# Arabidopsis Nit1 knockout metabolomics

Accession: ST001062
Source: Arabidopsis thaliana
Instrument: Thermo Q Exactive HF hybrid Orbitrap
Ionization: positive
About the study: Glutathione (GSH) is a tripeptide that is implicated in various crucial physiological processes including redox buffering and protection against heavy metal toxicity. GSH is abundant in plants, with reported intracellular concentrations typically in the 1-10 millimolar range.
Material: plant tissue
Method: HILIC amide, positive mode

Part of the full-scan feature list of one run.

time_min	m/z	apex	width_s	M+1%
6.71	343.043	9.7e5	2	-
6.72	74.097	3.5e6	8	5
6.72	385.107	2.5e6	3	17
6.72	328.187	1.8e6	2	16
6.72	223.054	1.4e6	2	8
6.72	113.107	9.1e5	14	-
6.73	100.076	6.5e6	4	-
6.74	146.165	7.0e6	9	7
6.74	181.038	5.9e6	2	-
6.74	112.896	2.4e6	3	-
6.74	114.092	6.9e6	3	6
6.74	188.071	3.9e6	2	9
6.74	169.074	3.5e6	2	6
6.74	321.095	1.6e6	4	14
6.74	243.053	1.4e6	2	-
6.74	603.204	1.1e6	2	25
6.74	396.151	9.1e5	2	-
6.75	281.009	1.6e6	3	12
6.76	112.896	2.2e6	6	-
6.76	103.054	1.3e6	2	9
6.76	202.918	9.9e5	3	-
6.76	325.960	1.7e6	2	13
6.76	409.921	1.4e6	3	13
6.77	380.218	2.2e6	3	23
6.77	418.174	1.2e6	2	21
6.77	156.042	1.1e6	9	-
6.77	273.049	1.1e6	3	-
6.77	741.225	1.0e6	2	27
6.77	779.180	8.9e5	3	44
6.79	581.164	2.4e6	3	30
6.79	560.234	2.3e6	2	29
6.79	137.063	9.7e5	1	-
6.79	543.208	9.1e5	2	20
6.81	137.063	2.0e6	2	-
6.81	299.116	1.9e6	3	13
6.82	123.928	1.2e6	4	-
6.83	417.035	1.2e6	3	14
6.83	163.090	5.0e6	3	8
6.83	201.046	8.9e5	3	-
6.84	443.096	3.7e6	3	19
6.84	422.166	2.0e6	2	21
6.85	79.990	1.2e6	8	-
6.85	304.080	9.0e5	3	8
6.86	198.064	8.9e5	2	-
6.87	123.928	1.9e6	3	-
6.87	86.097	1.5e6	1	-
6.87	122.919	1.1e6	5	-
6.87	144.102	1.7e6	3	-
6.87	254.043	1.5e6	13	-
6.88	208.014	5.5e6	3	7
6.88	182.058	2.3e6	3	11
6.88	291.975	1.4e6	3	-
6.89	556.015	8.0e6	3	17
6.89	518.059	3.7e6	3	18
6.89	242.061	3.3e6	3	10
6.89	400.146	3.0e6	3	15
6.89	86.097	2.5e6	2	3
6.89	238.093	2.2e6	2	11
6.89	438.102	2.0e6	3	17
6.89	639.976	1.3e6	3	26
6.91	188.111	5.1e6	6	9
6.92	307.079	1.2e6	3	-
6.93	376.807	5.8e6	9	5
6.93	240.082	3.8e6	13	11
6.93	226.066	3.7e6	5	9
6.93	123.928	2.6e6	7	-
6.93	628.691	2.3e6	9	-
6.93	122.930	1.7e6	8	-
6.93	794.616	1.6e6	9	-
6.93	462.767	1.3e6	9	-
6.93	210.882	1.3e6	10	-
6.93	459.774	1.0e6	9	-
6.93	878.577	1.0e6	9	-
6.94	229.066	2.6e6	2	8
6.94	796.615	1.2e6	9	-
6.95	234.126	1.8e6	14	-
6.95	201.089	1.0e6	15	-
6.96	710.655	2.4e6	9	19
6.96	546.728	1.4e6	8	4
6.96	392.075	1.2e6	4	21
6.96	880.576	1.1e6	9	-
6.96	460.769	7.2e6	9	7
6.96	544.730	5.9e6	9	-
6.96	626.693	3.7e6	9	10
6.96	294.843	3.5e6	9	2
6.96	79.990	1.5e6	6	-
6.96	72.710	1.2e6	9	-
6.97	378.805	1.0e6	9	-
6.98	196.181	3.1e6	3	11
6.99	146.064	1.9e6	4	-
7.00	130.086	2.7e6	2	-
7.00	245.098	1.6e6	3	-
7.01	188.051	4.8e6	2	8
7.01	74.097	4.4e6	4	-
7.01	353.171	1.0e6	4	21
7.02	158.027	2.9e6	4	-
7.02	282.178	3.4e6	2	11
7.02	291.234	2.3e6	2	9
7.02	126.137	2.2e6	3	-
7.02	474.161	1.5e6	2	25
7.02	321.095	1.3e6	4	-
7.02	128.140	1.1e6	3	-
7.02	273.121	1.0e6	2	-
7.02	266.223	1.0e6	2	-
7.02	102.128	8.6e5	34	-
7.02	164.093	8.6e5	3	-
7.03	229.066	1.6e6	3	-
7.04	222.197	1.3e6	2	-
7.05	217.119	1.2e6	4	9
7.05	360.166	9.3e5	4	22
7.05	88.076	4.3e6	5	-
7.07	208.014	4.3e6	3	7
7.07	171.113	2.4e6	3	9
7.09	290.064	1.8e6	4	-
7.12	392.075	3.6e6	3	18
7.12	207.065	2.2e6	3	11
7.12	86.097	1.7e6	1	-
7.12	194.118	1.3e6	4	14
7.13	100.076	5.5e6	6	-
7.13	321.095	4.4e6	3	12
7.13	88.076	5.2e6	5	-
7.13	74.097	5.0e6	5	-
7.13	332.134	2.8e6	7	17
7.13	113.107	9.1e5	10	-
7.14	146.064	1.9e6	13	-
7.14	86.097	1.3e6	3	-
7.14	267.111	1.0e6	4	14
7.15	129.121	5.1e6	2	6
7.16	208.181	6.0e6	2	13
7.16	74.097	4.5e6	2	-
7.16	307.079	8.8e5	3	-
7.16	342.141	2.6e6	3	12
7.16	380.097	1.5e6	3	15
7.16	180.088	1.1e6	3	-
7.16	113.107	8.6e5	3	-
7.17	326.145	1.3e6	3	13
7.17	396.177	1.0e6	3	21
7.18	252.207	5.8e6	2	15
7.18	374.145	1.3e6	3	19
7.18	118.066	1.3e6	3	-
7.18	332.248	1.1e6	2	16
7.18	166.628	1.0e6	2	17
7.19	263.053	7.5e6	3	8
7.19	325.140	2.4e6	2	-
7.19	323.057	2.0e6	3	11
7.19	793.330	1.9e6	2	40
7.21	576.230	3.1e6	3	27
7.21	597.159	1.2e6	3	29
7.22	386.131	6.1e6	2	16
7.22	224.078	5.0e6	2	8
7.22	122.925	2.0e6	8	-
7.22	504.044	1.9e6	2	17
7.22	542.000	1.9e6	2	18
7.22	483.114	1.5e6	2	17
7.22	466.088	1.2e6	2	20
7.23	256.202	2.0e6	2	14
7.23	303.193	9.5e5	2	-
7.23	215.187	1.3e6	3	12
7.24	174.095	3.9e6	4	8
7.24	335.074	1.3e6	8	-
7.25	74.097	6.0e6	7	-
7.25	88.076	5.1e6	12	-
7.26	282.120	3.4e6	3	12
7.26	217.119	2.8e6	3	8
7.26	215.050	1.9e6	2	7
7.26	146.081	1.4e6	4	8
7.28	176.011	4.5e6	2	7
7.28	522.201	1.1e6	3	23
7.29	70.065	5.5e6	3	2
7.29	158.061	5.0e6	4	5
7.29	118.069	3.7e6	3	5
7.29	271.151	3.4e6	2	9
7.29	439.219	3.0e6	3	24
7.29	133.032	2.3e6	2	5
7.29	118.065	1.6e6	20	-
7.30	232.120	1.1e6	25	-
7.31	255.098	3.7e6	3	12
7.31	305.121	2.0e6	4	10
7.31	123.055	1.2e6	3	-
7.32	484.185	8.8e5	2	-
7.33	288.104	5.7e6	2	11
7.33	481.052	1.3e6	3	21
7.33	225.076	3.6e6	3	10
7.33	427.121	1.9e6	4	21
7.34	432.187	2.3e6	3	21
7.34	207.065	1.5e6	3	12
7.34	348.196	1.1e6	3	18
7.36	409.111	4.9e6	3	21
7.36	244.214	3.6e6	2	11
7.36	309.041	3.6e6	3	10
7.36	543.148	2.6e6	2	22
7.36	146.064	1.7e6	10	-
7.36	247.079	1.3e6	2	-
7.36	246.134	9.8e5	7	-
7.36	279.111	9.7e5	5	6
7.36	334.090	9.6e5	4	13
7.39	197.033	6.6e6	3	6
7.39	181.059	4.5e6	4	5
7.39	141.066	4.5e6	3	6
7.39	260.053	5.9e6	9	7
7.39	375.093	4.9e6	4	17
7.40	380.078	5.4e6	3	16
7.40	492.148	2.4e6	2	17
7.40	363.069	1.4e6	2	13
7.40	364.104	1.3e6	3	12
7.40	127.039	1.0e6	11	6
7.40	476.174	9.1e5	3	22
7.41	212.176	7.2e6	3	12
7.41	74.097	5.7e6	2	5
7.41	88.076	4.5e6	7	-
7.41	413.049	3.8e6	4	16
7.41	249.037	1.8e6	9	-
7.41	379.083	1.8e6	3	-
7.41	234.020	1.5e6	8	-
7.41	397.075	1.1e6	4	20
7.41	291.167	1.0e6	8	-
7.41	284.090	1.0e6	5	7
7.42	118.086	5.8e6	9	-
7.42	253.059	4.9e6	3	10
7.42	215.102	1.4e6	3	-
7.42	237.085	1.2e6	3	-
7.42	319.079	1.1e6	3	9
7.42	85.029	8.5e5	6	-
7.43	74.097	5.8e6	9	-
7.43	350.087	3.4e6	3	14
7.43	305.121	3.0e6	4	11
7.43	221.031	1.3e6	8	-
7.44	180.087	4.2e6	12	-
7.44	359.086	3.6e6	2	14
7.44	198.097	2.0e6	12	-
7.44	134.081	1.8e6	2	-
7.44	244.080	1.7e6	7	-
7.44	200.032	1.6e6	3	-
7.44	405.116	1.1e6	4	18
7.44	184.058	1.0e6	3	-
7.44	343.112	8.6e5	2	-
7.45	124.087	3.1e6	3	7
7.45	145.050	1.4e6	11	7
7.45	201.171	5.5e6	3	10
7.45	116.071	2.1e6	6	7
7.45	356.157	1.5e6	3	18
7.46	214.075	7.9e6	3	6
7.46	252.031	6.1e6	3	6
7.46	274.013	4.3e6	3	6
7.46	72.045	2.8e6	3	2
7.46	236.057	2.4e6	3	-
7.46	289.987	1.6e6	3	-
7.46	397.166	9.9e5	3	20
7.46	258.039	9.4e5	2	-
7.47	134.081	2.8e6	3	7
7.48	89.071	6.0e6	3	6
7.48	349.090	2.1e6	2	-
7.49	339.048	1.1e6	2	-
7.50	553.180	2.1e6	2	22
7.50	199.181	2.1e6	2	11
7.50	277.122	2.0e6	2	14
7.50	147.090	1.7e6	2	-
7.50	527.984	1.2e6	2	19
7.50	512.010	1.1e6	4	15
7.50	394.201	9.5e5	4	-
7.51	314.145	1.7e6	4	15
7.51	188.128	9.0e5	4	7
7.51	490.028	4.6e6	3	15
7.51	142.069	3.7e6	2	8
7.51	246.134	3.6e6	2	-
7.51	328.140	2.9e6	3	14
7.51	410.071	2.2e6	3	22
7.51	149.063	1.9e6	5	4
7.51	474.054	1.7e6	4	16
7.51	497.130	1.7e6	3	20
7.51	286.150	1.7e6	5	-
7.51	284.062	1.7e6	3	11
7.51	339.093	1.4e6	2	-
7.51	97.089	1.3e6	2	-
7.51	394.097	1.2e6	4	20
7.51	196.064	1.2e6	14	-
7.51	204.087	1.0e6	4	-
7.51	314.181	8.5e5	3	-
7.52	353.171	3.2e6	3	21
7.52	96.081	1.8e6	3	-
7.52	158.081	1.5e6	3	-
7.52	192.051	1.4e6	3	-
7.53	378.140	1.6e6	2	17
7.53	219.134	1.4e6	3	12
7.54	299.056	3.9e6	2	-
7.54	280.176	3.5e6	2	13
7.54	72.081	1.9e6	1	-
7.54	217.119	1.0e6	2	-
7.54	205.137	9.9e5	3	-
7.54	102.055	8.8e5	3	-
7.54	182.081	5.6e6	2	-
7.54	217.051	5.1e6	2	7
7.54	383.095	3.5e6	2	18
7.54	399.069	3.3e6	2	-
7.54	307.079	2.2e6	2	-
7.54	310.132	1.5e6	1	-
7.54	146.165	1.5e6	3	-
7.54	220.064	1.4e6	3	-
7.54	133.110	1.1e6	2	-
7.54	537.206	1.1e6	2	36
7.55	257.117	9.6e5	2	-
7.55	375.153	9.0e5	2	-
7.56	291.105	5.3e6	2	12
7.56	236.132	4.0e6	2	15
7.56	258.114	2.7e6	2	5
7.56	496.036	1.1e6	2	-
7.56	104.107	9.8e5	2	-
7.56	154.095	3.6e6	1	-
7.56	182.061	2.8e6	4	-
7.56	497.994	2.4e6	2	13
7.57	72.081	5.9e6	7	4
7.57	116.065	2.7e6	6	-
7.57	212.054	1.0e6	2	-
7.58	162.050	6.0e6	2	6
7.58	348.055	1.1e6	2	-
7.58	64.016	5.5e6	6	-
7.58	362.071	4.8e6	2	14
7.58	550.008	4.8e6	2	14
7.58	236.072	4.7e6	3	9
7.58	158.964	3.4e6	2	-
7.58	228.022	2.4e6	2	-
7.58	324.010	1.7e6	2	-
7.58	617.995	1.5e6	2	-
7.58	184.041	1.5e6	3	-
7.58	296.010	1.3e6	2	-
7.59	88.076	5.7e6	3	-
7.59	242.986	2.3e6	3	-
7.59	200.975	9.8e5	3	-
7.60	187.113	5.6e6	3	8
7.60	177.156	3.3e6	2	-
7.60	619.065	1.6e6	2	23
7.60	274.090	1.2e6	3	-
7.60	195.024	1.2e6	3	-
7.60	715.054	1.0e6	3	-
7.61	468.005	4.5e6	5	16
7.61	178.993	3.8e6	6	-
7.61	360.094	3.7e6	6	-
7.61	319.100	3.2e6	7	-
7.61	218.028	2.0e6	5	-
7.61	225.035	9.6e5	7	-
7.62	359.103	6.8e6	6	-
7.62	347.132	5.1e6	5	-
7.62	198.042	4.9e6	6	-
7.62	440.051	3.9e6	5	-
7.62	86.060	3.8e6	2	-
7.62	114.038	3.4e6	6	-
7.62	197.050	3.2e6	7	-
7.62	240.051	2.9e6	7	-
7.62	446.022	2.8e6	5	-
7.62	366.066	2.4e6	5	-
7.62	275.067	2.3e6	1	-
7.62	154.168	2.0e6	5	-
7.62	130.032	1.9e6	5	-
7.62	192.030	1.9e6	5	-
7.62	441.068	1.9e6	5	-
7.62	693.072	1.8e6	4	34
7.62	200.018	1.7e6	4	-
7.62	136.079	1.5e6	7	-
7.62	154.030	1.5e6	7	-
7.62	147.063	1.4e6	3	-
7.62	128.053	1.3e6	5	-
7.62	333.109	8.6e5	3	-
7.62	213.062	6.9e6	5	19
7.62	214.055	5.4e6	5	9
7.62	575.102	2.3e6	4	12
7.62	148.043	1.2e6	5	-
7.62	117.613	9.8e5	7	-
7.63	162.059	7.9e6	7	-
7.63	213.037	4.0e6	5	-
7.63	286.140	1.1e6	5	-
7.63	190.071	1.1e6	4	-
7.63	182.082	9.2e5	2	-
7.63	199.022	8.8e5	4	-
7.63	257.063	1.8e6	3	-
7.63	164.020	1.4e6	6	-
7.63	114.559	9.8e5	5	-
7.64	215.139	5.9e6	5	11
7.64	87.044	5.2e6	5	-
7.64	276.003	4.5e6	5	-
7.64	87.026	4.2e6	9	-
7.64	182.031	4.1e6	5	-
7.64	445.093	3.5e6	3	-
7.64	170.048	3.3e6	5	-
7.64	553.120	3.3e6	4	-
7.64	118.032	3.1e6	5	-
7.64	243.048	2.9e6	3	-
7.64	375.153	2.7e6	3	24
7.64	240.085	2.6e6	4	-
7.64	329.138	1.3e6	5	-
7.64	210.038	1.2e6	3	-
7.64	115.727	1.2e6	2	-
7.64	116.416	1.2e6	4	-
7.64	423.110	8.7e5	4	-
7.65	261.127	5.5e6	5	17
7.65	344.084	5.4e6	6	-
7.65	439.059	3.9e6	5	-
7.65	308.122	3.7e6	3	8
7.65	117.068	3.7e6	5	-
7.65	342.176	2.6e6	5	-
7.65	130.086	2.1e6	4	-
